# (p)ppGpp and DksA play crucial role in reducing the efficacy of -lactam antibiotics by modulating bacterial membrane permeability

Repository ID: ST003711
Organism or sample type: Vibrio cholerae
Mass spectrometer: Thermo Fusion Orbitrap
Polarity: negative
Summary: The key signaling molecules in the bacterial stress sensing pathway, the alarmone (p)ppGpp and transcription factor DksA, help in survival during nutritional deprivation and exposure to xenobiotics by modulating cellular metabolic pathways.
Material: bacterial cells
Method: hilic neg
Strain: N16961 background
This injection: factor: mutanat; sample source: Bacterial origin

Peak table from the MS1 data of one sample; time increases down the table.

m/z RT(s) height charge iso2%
240.793 260 1.4e4 - -
188.046 260 1.1e4 - -
466.012 260 9.9e3 - -
540.518 260 9.0e3 - -
294.179 260 9.0e3 - -
688.384 260 8.7e3 - -
204.058 260 6.7e3 - -
316.995 260 6.6e3 - -
714.508 260 6.3e3 - -
428.038 260 6.3e3 - -
185.082 260 5.2e3 - -
93.034 260 5.1e3 - -
118.969 260 5.0e3 - -
674.407 260 4.9e3 - -
300.086 262 1.3e4 - -
106.041 262 1.1e4 - -
542.515 262 7.0e3 - -
162.978 262 6.8e3 - -
280.812 262 6.1e3 - -
223.024 262 5.3e3 - -
372.988 262 5.3e3 - -
158.912 262 4.7e3 - -
248.033 264 2.5e4 - -
175.072 264 5.8e3 - -
132.030 266 1.4e4 - -
691.719 266 1.1e4 - -
689.722 266 8.9e3 - -
222.030 266 8.8e3 - -
277.015 266 7.4e3 - -
238.004 267 3.1e4 - -
201.968 267 2.5e4 - -
300.009 267 1.5e4 - -
240.002 267 1.2e4 - -
173.082 267 1.1e4 - -
617.786 267 9.0e3 - -
203.965 267 8.9e3 - -
563.838 267 7.9e3 - -
185.994 267 7.7e3 - -
653.745 267 6.4e3 - -
561.841 267 6.1e3 - -
121.039 267 4.7e3 - -
411.127 269 1.7e4 - -
581.810 269 1.3e4 - -
204.034 269 9.8e3 - -
308.099 269 9.2e3 - -
525.882 269 7.7e3 - -
232.059 269 5.5e3 - -
675.744 269 5.1e3 - -
135.030 271 1.6e4 - -
539.859 271 1.2e4 - -
489.906 271 1.1e4 - -
246.075 271 6.2e3 - -
414.088 271 5.9e3 - -
492.945 271 5.3e3 - -
388.111 271 4.9e3 - -
541.856 273 1.5e4 - -
577.815 273 1.0e4 - -
133.015 273 9.4e3 - -
136.863 273 8.5e3 - -
383.036 273 7.6e3 - -
513.911 273 6.8e3 - -
491.903 273 5.1e3 - -
547.985 273 4.8e3 - -
190.043 273 4.8e3 - -
431.947 274 2.8e4 - -
262.049 274 2.7e4 - -
385.162 274 1.6e4 - -
577.107 274 6.2e3 - -
305.099 274 6.0e3 - -
125.900 274 5.5e3 - -
382.099 274 5.2e3 - -
333.122 274 5.2e3 - -
488.021 274 5.2e3 - -
515.908 274 5.1e3 - -
523.885 274 4.7e3 - -
150.042 276 5.8e4 - -
345.080 276 2.7e4 - -
503.175 276 2.7e4 1 -
350.072 276 2.5e4 - -
447.164 276 1.5e4 - -
485.119 276 1.3e4 - -
282.143 276 1.3e4 - -
415.973 276 1.1e4 - -
673.174 276 1.0e4 - -
282.024 276 1.0e4 - -
424.005 276 7.3e3 - -
535.096 276 6.2e3 - -
118.041 276 5.7e3 - -
527.926 276 5.5e3 - -
862.904 276 5.0e3 - -
356.120 276 4.8e3 - -
147.045 278 5.4e4 1 -
100.040 278 1.4e4 - -
441.976 278 1.1e4 - -
449.953 278 9.9e3 - -
628.172 278 8.5e3 - -
256.110 278 7.7e3 - -
244.130 278 7.5e3 - -
102.028 278 7.1e3 - -
225.062 278 5.9e3 - -
